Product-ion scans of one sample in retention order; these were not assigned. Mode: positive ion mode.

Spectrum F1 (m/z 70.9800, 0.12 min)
m/e:
70.980 62.960 62.980
intensity:
999 145 10

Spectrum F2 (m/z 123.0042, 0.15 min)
m/e:
123.004 95.008 90.978 93.012 60.936 95.089 113.971 95.069
intensity:
999 367 138 85 55 39 35 30

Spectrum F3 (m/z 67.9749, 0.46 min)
m/e:
58.969 67.975
intensity:
999 664

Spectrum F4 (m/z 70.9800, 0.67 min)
m/e:
70.980 56.965
intensity:
999 62

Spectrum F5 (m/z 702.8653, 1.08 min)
m/e:
226.953 362.927 430.916 158.964 90.978 294.940 498.903
intensity:
999 371 162 122 109 107 43

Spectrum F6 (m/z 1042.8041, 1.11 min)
m/e:
1042.803 1008.818 906.822 226.950 974.808 907.310 1037.332 498.894 951.935
intensity:
999 21 18 18 18 6 6 5 5

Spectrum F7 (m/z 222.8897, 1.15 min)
m/e:
222.889 164.930 96.920
intensity:
999 427 213

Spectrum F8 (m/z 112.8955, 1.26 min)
m/e:
112.896 113.021 113.043 113.108 113.080 112.954
intensity:
999 275 271 165 11 6

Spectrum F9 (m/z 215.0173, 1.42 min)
m/e:
215.021 80.948 102.057 76.003
intensity:
999 368 209 96

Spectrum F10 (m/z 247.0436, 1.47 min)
m/e:
186.911 104.107 82.944 83.021 229.042 247.048 80.949 237.024 186.960 82.972
intensity:
999 984 968 729 479 413 245 155 59 53

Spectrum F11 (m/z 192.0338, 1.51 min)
m/e:
192.033 146.026 129.994 132.986
intensity:
999 266 76 55

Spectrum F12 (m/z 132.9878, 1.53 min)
m/e:
132.988 114.987 101.012 91.055
intensity:
999 52 17 9

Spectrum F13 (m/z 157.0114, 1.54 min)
m/e:
120.952 58.066 102.944 70.070 96.917
intensity:
999 792 308 169 142

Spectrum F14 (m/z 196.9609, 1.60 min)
m/e:
80.948 196.962 98.984 180.030
intensity:
999 781 750 55

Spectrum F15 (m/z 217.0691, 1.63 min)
m/e:
217.068 82.946 130.048 96.922 180.908 84.959 108.082 158.923 185.064 96.943
intensity:
999 554 459 387 343 335 320 89 84 61

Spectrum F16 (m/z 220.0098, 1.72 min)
m/e:
162.051 162.015 106.087 183.909 155.899 100.111 156.032 71.051 184.888 72.079
intensity:
999 350 212 198 184 174 147 141 98 90

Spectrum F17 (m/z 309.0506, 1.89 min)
m/e:
173.013 128.986 219.018 135.005 145.019 100.992 201.007 218.931 164.979 174.991
intensity:
999 979 353 254 178 167 131 125 45 45

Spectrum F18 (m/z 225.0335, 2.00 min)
m/e:
225.034 188.941 205.026 186.948 179.030 113.022 197.035 153.003 206.963 207.027 136.931 187.135 205.199
intensity:
999 710 491 399 354 199 99 95 89 65 54 51 45

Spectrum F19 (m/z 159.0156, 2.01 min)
m/e:
113.009 68.981 69.019 80.947 68.970 136.931 98.983 55.017 94.997 94.943 118.916 100.989 128.986
intensity:
999 280 278 232 193 185 148 101 98 82 70 68 51

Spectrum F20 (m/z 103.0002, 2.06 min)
m/e:
84.960 103.001
intensity:
999 227

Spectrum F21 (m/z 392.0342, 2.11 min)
m/e:
124.939 392.035 374.025 290.089 256.979 136.063
intensity:
999 480 285 174 77 48

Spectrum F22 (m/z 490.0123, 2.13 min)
m/e:
392.036 124.939 374.029 136.063 256.983 471.987
intensity:
999 150 138 73 64 41

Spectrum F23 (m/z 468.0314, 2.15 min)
m/e:
370.051 158.043 234.998 250.097 119.012 136.064 371.053 155.033 287.854 120.964 413.886 248.919 272.072
intensity:
999 499 187 181 181 77 61 59 58 56 51 43 41

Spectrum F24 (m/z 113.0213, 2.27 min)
m/e:
76.997 76.928 67.973 93.070 70.028 92.992 64.955 75.003 93.028 62.984
intensity:
999 974 643 630 599 554 381 263 66 51

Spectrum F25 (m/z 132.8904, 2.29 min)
m/e:
101.008 114.989 88.969 132.890 86.961 104.948 68.984 105.023 100.929
intensity:
999 722 672 522 242 168 113 99 73

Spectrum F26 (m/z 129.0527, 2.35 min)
m/e:
68.996 67.934 84.961 72.937 87.008 116.928 85.014 56.942
intensity:
999 255 236 215 143 86 55 52

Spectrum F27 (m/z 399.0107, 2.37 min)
m/e:
206.984 293.021 124.991 267.005 186.992 381.027 192.939 140.986 84.961 294.996 337.009 168.981 143.002 316.911
intensity:
999 462 400 225 195 178 112 111 108 91 89 82 76 73

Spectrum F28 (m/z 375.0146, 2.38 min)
m/e:
332.006 206.984 375.015 289.000 163.976 304.992 233.991 338.965 357.986 191.014 214.955 224.994 316.886 164.919
intensity:
999 889 420 328 279 145 141 123 118 95 83 79 78 71

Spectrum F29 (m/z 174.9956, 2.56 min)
m/e:
56.965 84.960 100.991 129.020 68.998 128.988 142.947 124.962 111.012 68.984 87.010 156.970 139.005 101.062
intensity:
999 762 522 326 281 265 170 130 129 127 125 98 70 60

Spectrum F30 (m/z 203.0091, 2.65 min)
m/e:
203.009 71.067 188.960 149.992 166.997 72.051 80.949 164.925 122.971 156.933 152.981 140.969 140.948 97.029
intensity:
999 280 246 202 196 170 149 145 140 130 91 60 43 39

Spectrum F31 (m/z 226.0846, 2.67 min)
m/e:
136.930 87.943 162.904 175.944 161.930 124.087 149.915 172.931 87.977
intensity:
999 905 478 407 373 346 197 90 50

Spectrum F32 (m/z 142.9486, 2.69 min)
m/e:
142.949 124.938 83.083 124.974
intensity:
999 66 51 7

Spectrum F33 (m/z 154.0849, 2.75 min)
m/e:
85.942 118.921 95.010 55.052 137.011 136.065 118.940 123.940 85.994
intensity:
999 629 592 445 331 160 93 88 41

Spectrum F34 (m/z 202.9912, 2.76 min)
m/e:
202.987 156.981 110.976 171.005 170.992 56.963 184.872
intensity:
999 893 129 74 41 40 36

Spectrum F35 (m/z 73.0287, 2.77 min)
m/e:
55.055 73.027
intensity:
999 222

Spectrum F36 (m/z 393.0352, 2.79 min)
m/e:
275.009 156.982 256.999 356.849 302.966 215.013 318.954 274.942 292.998 338.872 153.035 123.009 285.013 220.914
intensity:
999 996 435 262 243 215 186 183 174 155 153 149 148 135

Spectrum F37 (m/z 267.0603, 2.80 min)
m/e:
135.015 133.998 221.977 163.917 146.933 267.057 176.039 234.906 220.882 164.932 248.942 216.896 211.947 220.916
intensity:
999 478 341 301 289 238 217 209 185 156 127 117 105 90

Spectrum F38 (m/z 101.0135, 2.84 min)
m/e:
68.982 73.030 55.003 55.018 72.938
intensity:
999 261 190 148 74

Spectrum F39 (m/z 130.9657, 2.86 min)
m/e:
84.960 130.965 93.010 122.012 102.996
intensity:
999 276 51 45 45

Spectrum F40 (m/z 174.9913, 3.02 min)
m/e:
84.960 56.965 88.982 120.953 142.948 70.981 100.991 129.018 86.977 124.956 58.067 69.031 112.993 139.002
intensity:
999 755 360 237 232 202 162 151 149 101 99 95 91 81

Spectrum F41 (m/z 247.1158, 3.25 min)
m/e:
247.115 214.913 187.078 206.954 201.003 229.014 228.921 215.066 228.956 210.925 182.938 214.964 204.919 228.881
intensity:
999 134 68 68 65 50 47 25 25 22 21 19 17 14

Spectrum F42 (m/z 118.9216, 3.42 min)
m/e:
101.009 118.921 90.903 68.982 62.984 86.962 87.045 102.953 90.979 84.959 110.010 58.065
intensity:
999 880 232 171 139 116 79 72 54 53 52 41

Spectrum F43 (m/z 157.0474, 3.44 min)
m/e:
74.931 138.966 120.954 68.984 97.027 92.904 138.920 112.071 124.996 121.013
intensity:
999 867 822 583 519 354 340 162 82 43

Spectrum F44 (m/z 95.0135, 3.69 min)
m/e:
76.964 92.994 75.001 64.994
intensity:
999 870 494 168

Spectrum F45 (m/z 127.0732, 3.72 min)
m/e:
95.010 75.003 79.012 81.032 76.998 94.973 60.986 109.024 107.013
intensity:
999 318 305 209 188 113 90 74 46

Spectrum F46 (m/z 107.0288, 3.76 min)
m/e:
107.029 74.930 77.019 89.021 88.951 59.006 76.928 88.988 89.040 75.079
intensity:
999 334 199 98 50 49 44 22 15 14

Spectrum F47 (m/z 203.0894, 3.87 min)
m/e:
152.981 122.968 171.063 134.941 56.965 166.995 81.018 104.956 138.962 157.017 136.982 170.990 161.899 108.995
intensity:
999 459 429 231 197 152 151 133 108 94 94 93 83 82

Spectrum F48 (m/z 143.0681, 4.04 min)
m/e:
108.947 118.920 62.955 124.996 75.001 124.922 84.959 96.963 74.934 56.965 80.962 72.958 58.942 70.976
intensity:
999 657 610 589 571 538 512 434 415 363 308 280 277 248

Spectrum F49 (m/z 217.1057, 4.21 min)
m/e:
217.105 154.983 154.922 90.976 84.959 175.886 184.883 185.883 198.931 160.909 136.984 166.959 184.832 128.955
intensity:
999 191 191 181 181 173 158 144 124 117 94 90 87 79

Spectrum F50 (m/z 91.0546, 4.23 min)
m/e:
91.055 58.954 62.964 58.971 65.040 74.934 62.981 73.047 80.970 68.055
intensity:
999 759 217 197 110 105 103 82 80 56

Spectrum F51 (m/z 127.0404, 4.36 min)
m/e:
127.039 109.024 95.009 108.954 70.980 76.997 90.981 79.013 94.973 109.060
intensity:
999 310 265 140 57 40 31 29 26 15

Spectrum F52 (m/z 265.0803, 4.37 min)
m/e:
98.974 167.897 144.982 157.005 84.044 140.987 228.967 149.032 232.975 247.036 217.049 200.901 208.927 196.942
intensity:
999 747 656 469 456 405 349 344 332 319 315 251 250 244

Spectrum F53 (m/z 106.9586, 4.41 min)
m/e:
74.931 106.956 77.019 88.953 75.004 97.958 83.985 105.013 77.040 59.006 93.012
intensity:
999 611 573 353 280 206 104 101 87 81 44

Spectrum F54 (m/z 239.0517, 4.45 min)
m/e:
143.042 118.985 76.964 83.009 84.961 126.016 188.828 179.020 162.877 122.913 220.920
intensity:
999 206 110 105 77 77 59 59 54 45 42

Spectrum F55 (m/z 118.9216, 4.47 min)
m/e:
101.009 118.922 86.957 68.983 88.999 84.960 90.989 60.987
intensity:
999 366 308 170 94 49 43 41

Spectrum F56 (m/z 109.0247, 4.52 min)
m/e:
109.025 76.928 90.979 79.014 84.960 94.974 77.006
intensity:
999 828 237 100 98 82 72

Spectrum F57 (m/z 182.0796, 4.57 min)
m/e:
182.080 136.930 150.033 163.885 151.923 135.942 135.966 163.824 156.913 150.054
intensity:
999 136 29 29 24 21 12 9 8 7

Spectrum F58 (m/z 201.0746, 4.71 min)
m/e:
201.074 136.931 123.119 74.061 80.946 112.077 81.071 61.038 94.068
intensity:
999 924 266 219 104 89 61 56 44

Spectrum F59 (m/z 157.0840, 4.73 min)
m/e:
92.899 68.984 138.928 85.962 126.954 92.949 92.978 136.931 74.930 120.952 106.964 84.959 124.924 58.954
intensity:
999 670 531 463 439 337 307 271 271 267 247 197 144 122

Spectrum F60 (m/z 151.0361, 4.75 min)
m/e:
151.036 133.024 118.984 89.058 122.944 132.889 107.928 68.981 116.988 55.016 100.955 117.972 133.829 106.955
intensity:
999 226 199 95 74 58 53 52 52 24 18 17 16 14

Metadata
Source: Mus musculus
Instrument: 6545 Q-TOF LC/MS
This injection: extract: chloroform-methanol-water (1:3:1); treatment: untreated control; health: healthy; material: bronchoalveolar lavage fluid; latitude and longitude as deposited: 40.00 N, 83.02 W
Study: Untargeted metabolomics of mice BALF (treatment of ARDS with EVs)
